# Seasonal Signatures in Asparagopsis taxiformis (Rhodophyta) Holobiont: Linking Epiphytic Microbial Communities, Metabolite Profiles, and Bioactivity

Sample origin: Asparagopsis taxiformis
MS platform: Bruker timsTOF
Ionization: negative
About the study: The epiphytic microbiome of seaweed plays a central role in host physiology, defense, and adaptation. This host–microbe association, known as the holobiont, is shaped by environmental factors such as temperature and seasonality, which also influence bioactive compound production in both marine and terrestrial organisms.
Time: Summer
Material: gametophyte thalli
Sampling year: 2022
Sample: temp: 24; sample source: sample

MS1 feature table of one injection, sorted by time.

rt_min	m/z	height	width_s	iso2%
7.70	705.2349	5.8e3	6	-
7.70	703.2371	5.0e3	5	-
7.70	380.3166	4.8e3	6	-
7.72	425.2581	6.7e3	5	-
7.76	299.2021	1.0e5	7	3
7.76	321.2111	9.0e3	5	-
7.78	368.3171	1.5e4	6	-
7.80	289.0100	1.3e4	5	-
7.82	299.2595	1.2e4	7	-
7.82	837.5213	5.4e3	5	-
7.84	749.4692	1.4e4	7	-
7.84	793.4954	8.9e3	6	-
7.87	233.1550	2.2e4	7	-
7.87	705.4432	1.7e4	7	-
7.87	239.2021	1.1e4	10	-
7.89	255.2333	5.9e4	13	-
7.89	661.4172	1.6e4	7	-
7.92	394.3331	8.3e3	7	-
7.92	617.3912	8.3e3	6	-
7.94	419.2803	7.2e3	12	-
7.99	227.2019	2.9e5	6	1
7.99	301.2177	1.1e4	9	-
8.02	551.3438	1.0e5	6	7
8.02	491.3228	1.0e5	6	6
8.02	447.2756	2.4e4	6	-
8.02	537.3287	1.8e4	6	-
8.02	527.2999	9.5e3	6	-
8.02	513.3054	7.4e3	6	-
8.04	277.2177	1.1e4	9	-
8.04	459.3153	6.5e3	7	-
8.07	623.3209	1.1e4	8	41
8.11	250.1452	7.1e3	6	-
8.14	327.2909	9.9e3	7	-
8.18	461.3307	6.9e3	10	-
8.20	403.0043	4.5e4	6	-
8.20	402.0054	3.8e4	6	-
8.20	449.2227	2.5e4	6	-
8.20	404.0031	2.5e4	6	-
8.20	401.0073	1.5e4	6	-
8.20	405.0021	8.4e3	5	-
8.20	382.3331	7.9e3	5	-
8.20	453.2049	6.6e3	9	-
8.20	489.1824	5.2e3	9	-
8.22	451.2071	6.7e3	9	-
8.24	666.0602	7.6e3	5	-
8.24	493.3569	5.7e3	5	-
8.27	271.2283	2.7e4	51	-
8.29	205.1600	2.0e5	7	1
8.29	281.2490	1.7e4	17	-
8.31	471.3485	6.4e3	10	-
8.34	253.2177	2.1e5	9	-
8.34	449.3309	3.7e4	6	-
8.34	439.3217	5.7e3	7	-
8.36	291.1974	1.8e4	4	-
8.39	456.2297	1.5e4	7	-
8.39	903.5134	5.6e3	25	-
8.39	272.2316	4.8e3	53	-
8.41	396.3483	1.7e4	7	-
8.44	303.2332	2.2e4	7	-
8.46	475.3465	9.0e3	8	-
8.48	241.2176	2.1e5	8	2
8.48	571.5126	6.0e3	8	-
8.50	689.4485	4.7e3	6	-
8.53	353.3065	4.3e4	7	-
8.53	397.3327	1.2e4	10	-
8.53	414.9065	8.3e3	7	-
8.55	279.2334	1.9e5	7	-
8.55	477.3046	8.9e3	5	-
8.55	507.3724	7.3e3	5	-
8.55	463.2882	6.5e3	6	-
8.58	649.3814	4.8e3	7	-
8.64	301.2177	4.3e4	15	-
8.69	649.1273	1.5e4	7	-
8.69	439.3067	1.3e4	12	-
8.69	651.1251	1.1e4	7	-
8.69	647.1304	9.5e3	7	-
8.72	477.3041	3.2e4	8	-
8.72	477.3620	1.6e4	7	-
8.75	305.1977	7.2e4	39	9
8.75	267.2331	5.0e4	13	-
8.75	465.3044	4.7e4	8	-
8.75	412.3430	1.4e4	7	-
8.75	352.3221	1.0e4	7	-
8.75	679.3893	6.6e3	7	-
8.75	871.4884	4.9e3	32	-
8.78	855.4923	2.1e4	26	-
8.78	351.2907	2.0e4	9	-
8.78	853.4765	8.0e3	5	-
8.78	351.2030	7.0e3	33	-
8.81	549.3827	8.8e3	7	-
8.84	709.4199	7.7e3	5	-
8.87	701.4118	1.8e4	7	-
8.87	641.3909	5.0e3	6	-
8.87	687.3974	4.7e3	13	-
8.90	479.3201	2.4e4	7	-
8.90	695.4223	1.2e4	7	-
8.90	672.4881	6.6e3	15	-
8.90	658.2769	5.7e3	24	-
8.90	857.4995	4.8e3	31	-
8.93	329.2885	5.5e4	75	7
8.93	715.4268	1.1e4	7	-
8.93	561.4375	1.1e4	9	-
8.93	781.4662	5.0e3	31	-
8.93	663.5037	4.9e3	9	-
8.93	680.3175	4.8e3	40	-
8.96	255.2331	2.9e6	7	2
8.96	585.5282	7.4e4	9	11
8.96	785.4507	2.1e4	7	-
8.96	935.4185	1.6e4	19	108
8.96	491.3202	1.4e4	13	-
8.96	729.6254	9.7e3	9	-
8.96	813.4629	5.9e3	9	-
8.96	809.4644	5.2e3	9	-
8.96	345.0717	5.0e3	7	-
9.00	549.3830	3.9e4	9	-
9.00	590.4460	1.8e4	6	-
9.00	743.4582	1.0e4	7	-
9.03	355.3220	1.6e5	8	-
9.03	651.4477	1.6e4	13	-
9.03	479.3290	1.4e4	8	-
9.03	707.4408	8.1e3	8	-
9.03	853.4778	6.6e3	11	-
9.03	461.3631	5.6e3	9	-
9.03	885.4842	4.9e3	8	-
9.06	493.3355	2.2e4	8	-
9.09	863.3970	4.6e3	26	-
9.12	303.2332	8.0e4	9	-
9.12	555.2242	5.8e4	43	48
9.12	615.2453	3.9e4	47	52
9.12	553.2261	3.0e4	45	-
9.12	591.2010	2.7e4	39	75
9.12	613.2474	2.0e4	47	-
9.12	811.4664	1.8e4	9	-
9.12	602.4455	1.2e4	8	-
9.12	600.2351	1.0e4	49	-
9.12	588.4301	8.6e3	9	-
9.12	633.5282	5.2e3	9	-
9.12	122.9695	4.9e3	51	-
9.15	281.2490	1.3e6	9	2
9.15	655.4219	8.8e4	6	10
9.15	611.5444	3.8e4	11	15
9.15	603.2282	3.2e4	47	-
9.15	721.4563	1.4e4	6	-
9.15	589.2032	1.2e4	41	-
9.15	409.2647	1.0e4	65	-
9.15	331.0569	9.5e3	9	-
9.15	691.3980	8.7e3	6	-
9.15	837.4803	8.6e3	9	45
9.15	701.4249	8.0e3	6	-
9.15	755.6412	5.9e3	9	-
9.18	126.9050	2.4e5	131	-
9.18	563.3990	4.3e4	9	11
9.18	604.4617	2.7e4	8	-
9.18	138.9400	2.0e4	26	-
9.18	140.9380	1.6e4	28	-
9.18	295.2648	1.3e4	15	-
9.21	124.9244	5.6e4	34	-
9.21	126.9222	5.2e4	34	-
9.21	432.2487	3.1e4	8	95
9.21	478.2539	2.1e4	8	102
9.21	492.2700	2.0e4	8	98
9.21	983.4052	1.5e4	9	21
9.21	604.4270	1.2e4	8	-
9.21	787.4686	9.7e3	9	-
9.21	470.2233	9.2e3	8	-
9.21	468.2256	7.0e3	8	-
9.25	737.4517	4.1e5	8	12
9.25	869.5088	1.8e4	11	24
9.25	649.4317	9.6e3	8	-
9.28	616.4617	1.8e4	6	-
9.28	825.4829	6.5e3	8	-
9.28	590.4460	6.4e3	9	-
9.31	763.4669	6.2e4	8	-
9.31	467.2866	3.0e4	57	15
9.31	453.2709	2.4e4	50	12
9.31	415.3063	2.2e4	9	-
9.31	443.2421	1.8e4	61	44
9.31	134.8947	1.1e4	46	-
9.31	401.2912	8.0e3	9	-
9.34	407.2655	9.2e4	65	-
9.34	654.4770	4.7e4	8	-
9.34	843.3929	1.8e4	8	107
9.34	813.4817	1.3e4	8	-
9.34	572.4352	9.1e3	8	-
9.34	606.4410	5.8e3	8	-
9.37	577.4143	2.4e4	11	11
9.37	574.4503	9.1e3	7	-
9.37	413.3383	7.5e3	8	-
9.40	997.4207	2.2e4	9	21
9.40	789.4816	1.5e4	7	-
9.40	589.4143	1.4e4	7	-
9.40	665.4394	6.9e3	9	-
9.43	839.4974	1.1e6	9	17
9.43	269.2487	2.1e5	15	2
9.43	601.2298	6.9e4	47	-
9.43	599.2316	3.5e4	45	-
9.43	751.4656	2.6e4	7	-
9.43	700.5181	1.4e4	13	18
9.43	604.2313	1.0e4	43	-
9.43	599.5440	9.7e3	15	-
9.43	618.4416	7.5e3	13	-
9.47	586.4504	4.9e3	8	-
9.50	658.2771	2.4e4	11	-
9.50	672.2929	1.6e4	13	-
9.50	561.4189	1.1e4	9	-
9.50	999.3312	5.0e3	9	-
9.53	591.4300	7.7e4	9	9
9.53	1001.3701	4.9e4	11	50
9.53	547.4043	2.7e4	11	-
9.53	815.4976	1.7e4	9	-
9.53	691.4557	1.3e4	7	-
9.53	305.2488	7.1e3	9	-
9.53	559.4037	5.4e3	9	-
9.53	720.2946	4.6e3	13	-
9.59	765.4822	3.9e6	9	13
9.59	765.8967	9.6e3	5	-
9.59	766.8780	8.9e3	7	-
9.59	766.3057	8.5e3	9	-
9.59	765.7291	7.9e3	7	-
9.59	766.1499	7.6e3	7	-
9.59	766.2620	7.6e3	7	-
9.59	766.0757	7.4e3	7	-
9.59	766.0870	7.3e3	11	-
9.59	767.0925	7.1e3	7	-
9.59	766.1789	6.6e3	7	-
9.59	767.1608	6.1e3	9	-
9.59	588.4662	5.1e3	7	-
9.61	766.7209	7.4e3	7	-
9.61	766.3563	5.5e3	7	-
9.64	721.5021	1.4e4	11	-
9.68	841.5125	1.2e5	7	15
9.68	791.4978	1.1e5	7	16
9.68	575.4346	2.5e4	7	-
9.68	573.4196	1.3e4	8	-
9.68	567.3905	1.1e4	11	-
9.68	927.3425	7.9e3	11	-
9.68	602.4461	5.3e3	11	-
9.68	157.1235	4.9e3	16	-
9.71	339.3271	9.1e4	13	3
9.71	295.2645	8.4e4	9	-
9.71	600.4670	1.3e4	9	-
9.74	561.4196	2.8e4	9	8
9.74	381.3738	9.2e3	29	-
9.74	817.5127	8.8e3	8	-
9.74	509.2615	7.1e3	123	28
9.74	223.0288	6.4e3	9	-
9.77	686.3087	2.4e5	17	6
9.77	700.3244	1.4e5	17	5
9.77	640.3030	1.8e4	17	-
9.77	605.4460	9.6e3	9	-
9.77	476.2758	8.9e3	17	-
9.77	496.2824	8.8e3	17	-
9.77	680.3181	6.3e3	19	-
9.77	369.3014	6.0e3	9	-
9.80	779.4987	5.8e4	8	15
9.80	516.2884	1.9e4	17	-
9.80	867.5305	1.8e4	8	20
9.80	556.3010	7.0e3	17	-
9.80	405.0369	6.0e3	17	-
9.80	391.0212	5.6e3	17	-
9.80	743.4867	5.1e3	8	-
9.83	658.2778	4.6e4	11	5
9.83	672.2933	2.9e4	11	-
9.83	616.4619	1.4e4	7	-
9.83	929.3580	6.8e3	11	49
9.83	488.2575	4.8e3	9	-
9.83	332.2970	4.7e3	17	-
9.83	612.2725	4.7e3	11	-
9.86	575.4356	6.7e4	9	9
9.89	283.2645	2.1e6	9	2
9.89	613.5600	7.2e4	9	13
9.89	757.6571	1.3e4	7	-
9.89	796.4062	6.1e3	7	-
9.89	925.8432	5.0e3	7	-
9.93	641.4426	3.5e4	6	-
9.93	693.4718	1.5e4	7	-
9.93	812.4002	9.9e3	7	-
9.96	383.3533	2.1e4	9	-
9.99	793.5143	7.0e5	8	15
9.99	172.9106	6.6e3	32	-
10.02	819.5298	4.7e4	9	17
10.02	741.5160	1.4e4	11	-
10.02	479.3742	6.8e3	9	-
10.05	719.4868	2.9e4	9	-
10.05	309.2806	2.1e4	9	-
10.05	656.4929	1.5e4	8	-
10.08	367.3585	4.8e4	19	4
10.08	827.4951	1.5e4	8	-
10.08	607.4230	8.7e3	8	-
10.08	813.4799	8.4e3	6	-
10.08	682.5095	7.8e3	6	-
10.08	845.5452	5.6e3	9	-
10.11	745.5027	1.4e4	13	-
10.11	589.4518	8.7e3	9	-
10.15	651.4478	5.5e3	9	-
10.15	538.4479	5.5e3	13	-
10.18	140.9380	1.0e4	25	-
10.18	720.2947	8.9e3	11	-
10.18	767.5313	6.9e3	15	-
10.18	328.2860	5.4e3	11	-
10.21	405.2864	1.0e4	82	-
10.24	375.2938	1.1e5	66	-
10.24	451.2931	1.6e4	125	-
10.24	575.4716	6.4e3	8	-
10.24	421.8322	4.9e3	8	-
10.27	311.2960	2.8e4	9	-
10.30	389.3094	2.2e5	64	6
10.30	521.3919	5.5e4	114	-
10.30	670.5087	2.3e4	8	-
10.30	515.4144	1.2e4	8	-
10.30	395.3898	5.5e3	30	-
10.30	771.5171	4.8e3	9	-
10.33	803.4948	8.4e3	8	-
10.33	377.2953	6.7e3	84	-
10.33	631.4614	5.6e3	15	-
10.37	686.3086	1.2e5	17	-
10.37	700.3245	7.5e4	15	-
10.37	655.4217	2.5e4	11	11
10.40	522.3926	1.4e4	114	-
10.40	559.1830	6.3e3	9	-
10.40	513.1772	5.4e3	9	-
10.43	821.5442	3.3e4	8	21
10.43	297.2803	3.3e4	9	-
10.43	621.4375	3.0e4	8	-
10.43	607.4220	2.1e4	8	-
10.43	847.5608	2.0e4	8	19
10.43	597.3919	8.3e3	8	-
10.46	519.3908	4.5e5	114	-
10.46	579.3577	3.2e4	129	-
10.46	829.5103	2.5e4	9	17
10.46	657.4770	1.8e4	9	14
10.46	815.4943	1.4e4	8	-
10.46	873.5756	8.2e3	8	-
10.46	805.4655	6.0e3	8	-
10.46	683.4923	5.7e3	9	-
10.46	684.5231	5.2e3	8	-
10.49	449.2946	6.5e4	116	-
10.49	931.4563	1.2e4	9	16
10.49	831.6750	9.3e3	113	-
10.49	927.4687	8.3e3	15	-
10.52	668.3181	1.7e4	9	-
10.52	633.4368	1.4e4	9	-
10.52	564.4634	1.3e4	9	-
10.52	682.3338	1.2e4	9	-
10.52	663.4880	1.0e4	113	28
10.52	619.4218	1.0e4	9	-
10.52	691.5816	9.6e3	107	-
10.52	759.5141	6.8e3	26	-
10.55	329.2885	8.6e4	41	8
10.55	645.4771	4.4e4	8	11
10.59	671.4930	2.4e4	11	-
10.59	216.8331	1.2e4	70	-
10.59	851.5512	1.0e4	26	-
10.59	214.8351	6.5e3	68	-
10.65	326.2706	2.8e4	9	-
10.65	736.2893	8.6e3	13	-
10.65	690.2832	7.9e3	66	-
10.65	218.8311	6.6e3	103	-
10.65	282.2805	6.5e3	11	-
10.65	344.2816	5.9e3	13	-
10.65	734.3095	4.7e3	15	-
10.68	769.5471	2.0e5	13	13
10.68	112.9857	2.4e4	68	-
10.71	659.4927	3.5e4	9	14
10.71	729.6252	7.3e3	66	-
10.71	409.3685	6.7e3	9	-
10.71	861.5761	6.4e3	9	-
10.71	732.2944	5.6e3	7	-
10.74	747.5180	7.9e4	9	12
10.74	704.5969	3.3e4	61	11
10.74	931.4204	1.8e4	11	43
10.74	721.4996	9.0e3	26	93
10.74	417.3407	7.0e3	72	-
10.74	909.3914	6.9e3	9	46
10.77	773.5335	2.0e5	7	13
10.77	509.3619	1.4e5	48	42
10.77	134.8947	5.5e4	78	-
10.77	533.3522	5.2e4	63	18
10.77	935.4068	3.1e4	7	41
10.77	593.3739	2.8e4	63	22
10.77	587.3394	2.4e4	61	46
10.77	136.8918	1.9e4	79	-
10.77	653.4588	1.9e4	46	55
10.77	162.9827	1.2e4	7	-
10.77	578.2688	8.8e3	17	-
10.77	837.5369	8.3e3	23	-
10.77	852.5553	6.2e3	23	-
10.77	135.8949	5.9e3	80	-
10.77	737.4687	5.3e3	59	-
10.77	194.9061	4.9e3	13	-
10.77	839.4982	4.9e3	39	-
10.77	827.5076	4.8e3	24	-
10.77	977.4611	4.7e3	19	52
10.80	718.3147	2.2e6	17	5
10.80	704.2990	9.5e5	17	5
10.80	312.2910	4.4e5	17	3
10.80	677.5496	2.6e5	38	48
10.80	694.2703	2.6e5	13	34
10.80	641.5731	1.1e5	64	20
10.80	423.0275	8.9e4	17	-
